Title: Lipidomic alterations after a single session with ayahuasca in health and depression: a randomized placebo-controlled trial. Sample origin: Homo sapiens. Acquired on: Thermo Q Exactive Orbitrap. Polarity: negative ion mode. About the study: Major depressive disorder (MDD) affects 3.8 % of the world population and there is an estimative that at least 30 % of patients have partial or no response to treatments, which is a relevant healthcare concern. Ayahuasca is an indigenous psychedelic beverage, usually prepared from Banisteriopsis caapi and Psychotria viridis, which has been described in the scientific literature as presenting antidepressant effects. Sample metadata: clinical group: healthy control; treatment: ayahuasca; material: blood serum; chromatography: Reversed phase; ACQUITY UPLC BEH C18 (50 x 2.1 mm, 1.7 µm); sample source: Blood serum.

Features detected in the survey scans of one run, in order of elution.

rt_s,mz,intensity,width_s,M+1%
646,373.0105,3.2e5,36,-
646,183.0330,3.0e5,28,-
646,440.9495,2.7e5,34,-
646,415.1974,2.5e5,14,-
646,198.9755,2.4e5,5,-
646,391.3058,2.1e5,4,-
647,418.9676,4.5e5,53,-
647,380.0328,4.2e5,36,-
647,284.0304,3.7e5,44,-
647,290.8835,3.3e5,43,-
647,874.3037,3.1e5,13,-
647,517.3013,3.0e5,11,-
647,202.9970,2.9e5,26,-
647,876.3012,2.8e5,6,-
647,141.0616,2.3e5,51,-
647,715.3956,2.2e5,9,-
647,216.0044,3.4e5,48,-
647,749.7023,3.2e5,11,-
647,301.1295,2.9e5,13,-
647,484.3127,2.8e5,22,-
647,500.9165,2.5e5,14,-
647,183.1026,2.4e5,8,-
647,289.1295,2.3e5,9,-
648,252.9787,2.8e5,16,-
648,327.2540,2.7e5,11,-
648,437.0261,2.4e5,9,-
648,363.2026,2.4e5,8,-
649,141.0111,4.7e5,39,-
649,839.3262,3.3e5,16,-
649,101.0608,2.9e5,20,-
649,228.0454,2.9e5,17,-
649,475.2552,2.7e5,6,-
649,204.0000,2.5e5,8,-
649,689.3077,2.5e5,9,-
649,353.3426,2.1e5,5,-
650,469.3115,1.8e5,10,-
651,745.7083,3.0e5,8,-
652,629.4921,4.0e5,4,-
652,334.9386,2.7e5,9,-
652,803.7491,2.1e5,6,-
652,215.1290,2.1e5,8,-
652,655.5076,4.0e5,4,-
652,287.0447,3.0e5,42,-
652,257.0520,2.7e5,24,-
652,411.3481,2.6e5,4,-
652,369.3011,2.6e5,23,-
652,820.5109,2.3e5,6,-
652,287.1866,2.1e5,9,-
653,303.1451,2.0e5,9,-
653,301.2024,2.0e5,10,-
654,485.3078,2.6e5,21,-
654,494.5029,2.4e5,9,-
654,141.0242,1.8e5,4,-
654,605.4631,3.3e5,10,-
654,759.4035,2.9e5,15,-
654,378.9852,2.2e5,14,-
655,275.0264,2.8e5,12,-
655,343.1762,2.8e5,23,-
655,429.2130,2.3e5,7,-
655,239.1287,2.3e5,6,-
655,489.2706,2.3e5,6,-
656,549.3649,3.3e5,12,-
656,791.7499,2.7e5,7,-
656,345.1920,2.4e5,6,-
656,375.2389,2.3e5,9,-
657,747.7234,3.4e5,10,-
657,651.2468,2.8e5,6,-
657,351.2518,2.1e5,17,-
657,389.2182,2.4e5,8,-
657,248.0800,1.8e5,6,-
658,470.2871,3.2e5,5,-
658,372.8865,3.1e5,9,-
658,255.1238,2.8e5,9,-
659,437.4363,4.7e5,16,-
659,399.2389,2.6e5,9,-
659,416.9422,2.4e5,8,-
659,417.2498,2.3e5,12,-
659,952.8278,2.3e5,4,-
659,200.1738,2.3e5,5,-
659,104.3034,1.7e5,11,-
659,627.5601,4.6e5,5,-
659,297.0081,3.4e5,56,-
659,255.9489,2.7e5,7,-
659,379.1978,2.2e5,6,-
659,141.0618,1.9e5,6,-
660,925.8094,3.9e5,6,-
660,362.9819,3.8e5,74,-
660,419.2280,3.4e5,8,-
660,206.9945,2.2e5,6,-
661,787.7543,2.7e5,8,-
661,833.7973,2.3e5,4,-
662,680.6203,4.3e5,4,-
662,306.0267,3.7e5,29,-
662,457.9990,3.7e5,58,-
662,224.0234,2.9e5,48,-
662,287.1139,2.7e5,12,-
662,845.7965,2.2e5,6,-
662,433.2445,2.1e5,7,-
662,173.0819,2.0e5,6,-
662,315.1812,2.6e5,11,-
